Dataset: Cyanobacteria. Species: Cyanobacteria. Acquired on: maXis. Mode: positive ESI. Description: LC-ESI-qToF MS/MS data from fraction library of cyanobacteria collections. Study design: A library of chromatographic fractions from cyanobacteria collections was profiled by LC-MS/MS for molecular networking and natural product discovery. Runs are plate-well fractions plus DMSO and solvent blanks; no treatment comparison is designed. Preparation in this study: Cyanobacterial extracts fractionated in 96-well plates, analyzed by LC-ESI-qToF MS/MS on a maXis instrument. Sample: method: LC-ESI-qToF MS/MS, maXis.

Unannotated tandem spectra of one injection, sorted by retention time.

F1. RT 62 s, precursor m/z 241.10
200.63 | 8
193.98 | 7
182.98 | 13
180.98 | 42
165.96 | 7
164.97 | 13
163.97 | 7
162.97 | 100
154.47 | 9
89.79 | 7

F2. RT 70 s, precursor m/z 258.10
219.00 | 6
196.95 | 16
180.94 | 7
179.94 | 7
178.95 | 100
136.96 | 6
135.97 | 6
134.96 | 18
102.93 | 6
59.95 | 6

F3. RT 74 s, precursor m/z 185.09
145.98 | 15
144.99 | 100
141.95 | 13
137.47 | 23
134.92 | 16
123.99 | 33
115.49 | 13
114.98 | 34
107.97 | 10
105.98 | 40

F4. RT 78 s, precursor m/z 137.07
127.51 | 14
125.01 | 13
118.51 | 14
116.00 | 90
108.49 | 45
107.00 | 100
99.49 | 23
97.99 | 50
91.48 | 11
90.48 | 34

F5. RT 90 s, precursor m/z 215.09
176.00 | 25
147.00 | 14
146.01 | 54
137.50 | 11
137.00 | 100
116.01 | 16
107.00 | 23
99.49 | 21
97.99 | 32
90.48 | 21

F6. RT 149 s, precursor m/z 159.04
147.00 | 16
146.01 | 16
137.00 | 45
126.51 | 11
117.00 | 19
116.00 | 55
107.00 | 100
99.49 | 27
97.99 | 77
90.48 | 28

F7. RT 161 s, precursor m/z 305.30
305.16 | 100
271.03 | 8
246.99 | 7
238.01 | 6
234.47 | 6
227.01 | 8
199.94 | 7
194.46 | 8
177.17 | 8
140.92 | 7

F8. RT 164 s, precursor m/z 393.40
393.21 | 100
391.15 | 9
349.12 | 9
330.18 | 9
312.96 | 10
301.99 | 9
240.06 | 9
221.54 | 10
149.02 | 14
140.14 | 8

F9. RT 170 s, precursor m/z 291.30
291.20 | 29
291.15 | 100
273.03 | 19
230.96 | 16
213.09 | 20
205.15 | 17
205.08 | 19
165.00 | 18
160.13 | 25
140.11 | 24

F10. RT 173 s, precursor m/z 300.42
300.78 | 60
300.27 | 100
283.78 | 8
283.73 | 5
283.17 | 5
240.99 | 10
239.24 | 5
222.01 | 6
141.15 | 5
140.14 | 10

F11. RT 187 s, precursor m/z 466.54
466.32 | 8
448.30 | 15
431.30 | 16
430.30 | 49
414.29 | 8
413.29 | 22
412.28 | 100
337.25 | 18
227.14 | 7
209.13 | 7

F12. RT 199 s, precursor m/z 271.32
271.19 | 100
269.12 | 6
251.20 | 7
194.99 | 18
181.08 | 10
150.99 | 9
135.08 | 7
124.04 | 6
109.06 | 6
108.00 | 6

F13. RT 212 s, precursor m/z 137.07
127.51 | 10
117.50 | 7
116.97 | 7
116.00 | 72
108.49 | 23
107.00 | 100
99.49 | 38
98.50 | 7
97.99 | 94
90.48 | 49

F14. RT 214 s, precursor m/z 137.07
127.51 | 27
124.02 | 11
120.00 | 12
116.00 | 100
108.49 | 17
107.50 | 22
107.00 | 92
99.49 | 23
97.99 | 96
90.48 | 48

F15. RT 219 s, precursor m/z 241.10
202.05 | 7
182.99 | 7
181.56 | 6
181.05 | 7
180.98 | 37
164.97 | 11
162.97 | 100
115.00 | 7
105.15 | 9
70.74 | 8

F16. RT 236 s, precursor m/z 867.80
542.83 | 4
517.04 | 4
456.17 | 4
455.16 | 22
454.17 | 26
453.17 | 100
451.72 | 4
437.19 | 10
351.69 | 5
133.98 | 5

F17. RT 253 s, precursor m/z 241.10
223.10 | 10
218.60 | 9
197.97 | 10
180.98 | 24
163.98 | 15
162.97 | 100
140.14 | 9
136.96 | 9
135.89 | 9
61.26 | 9

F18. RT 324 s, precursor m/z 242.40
242.28 | 100
217.04 | 5
212.12 | 5
171.47 | 5
167.07 | 6
162.97 | 17
159.97 | 6
158.92 | 5
140.14 | 6
110.56 | 5

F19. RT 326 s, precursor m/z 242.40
242.28 | 100
225.03 | 2
213.08 | 2
180.98 | 4
180.12 | 2
164.97 | 2
164.55 | 2
162.97 | 12
105.00 | 2
64.38 | 3

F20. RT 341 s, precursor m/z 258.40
258.28 | 100
256.29 | 6
251.31 | 4
240.26 | 7
218.97 | 4
215.98 | 5
197.97 | 7
179.96 | 6
124.02 | 5
51.25 | 4

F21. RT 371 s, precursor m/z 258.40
258.28 | 100
256.30 | 26
240.27 | 5
234.93 | 6
215.08 | 5
197.97 | 5
188.11 | 5
187.44 | 5
157.05 | 4
148.97 | 4

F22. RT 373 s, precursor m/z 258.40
258.28 | 100
256.30 | 43
232.94 | 6
228.55 | 7
197.97 | 7
181.11 | 7
179.91 | 6
141.13 | 7
128.06 | 6
101.95 | 6

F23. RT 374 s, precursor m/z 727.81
727.46 | 100
667.31 | 4
666.94 | 3
643.76 | 4
637.25 | 3
616.23 | 4
595.24 | 5
579.76 | 3
466.34 | 3
184.06 | 4

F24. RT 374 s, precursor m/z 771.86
771.49 | 100
710.24 | 5
707.26 | 7
699.86 | 6
640.22 | 7
390.93 | 6
354.17 | 5
321.18 | 5
317.20 | 5
136.00 | 6

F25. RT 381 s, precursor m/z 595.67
595.46 | 3
595.38 | 100
469.24 | 5
458.88 | 3
372.12 | 3
331.16 | 3
323.16 | 3
226.95 | 3
111.04 | 3
70.48 | 3

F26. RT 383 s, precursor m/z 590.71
573.40 | 92
481.44 | 69
429.94 | 78
386.89 | 69
302.31 | 80
301.14 | 71
248.22 | 78
226.95 | 69
220.93 | 68
136.98 | 100

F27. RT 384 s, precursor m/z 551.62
551.49 | 3
551.35 | 100
519.01 | 4
507.49 | 3
465.26 | 5
465.24 | 6
424.89 | 3
324.18 | 4
171.06 | 5
155.07 | 3

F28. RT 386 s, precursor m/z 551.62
551.35 | 100
551.26 | 2
549.98 | 2
466.25 | 3
465.24 | 3
351.90 | 2
295.20 | 2
226.95 | 3
187.88 | 2
142.06 | 2

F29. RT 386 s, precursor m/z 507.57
507.94 | 8
507.33 | 100
422.22 | 11
421.22 | 11
392.61 | 8
381.18 | 11
371.16 | 9
288.93 | 9
230.11 | 7
227.13 | 8

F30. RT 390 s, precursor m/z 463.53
463.78 | 7
463.30 | 100
438.04 | 4
428.23 | 5
365.21 | 4
334.34 | 4
321.11 | 4
292.19 | 4
149.57 | 4
134.09 | 4
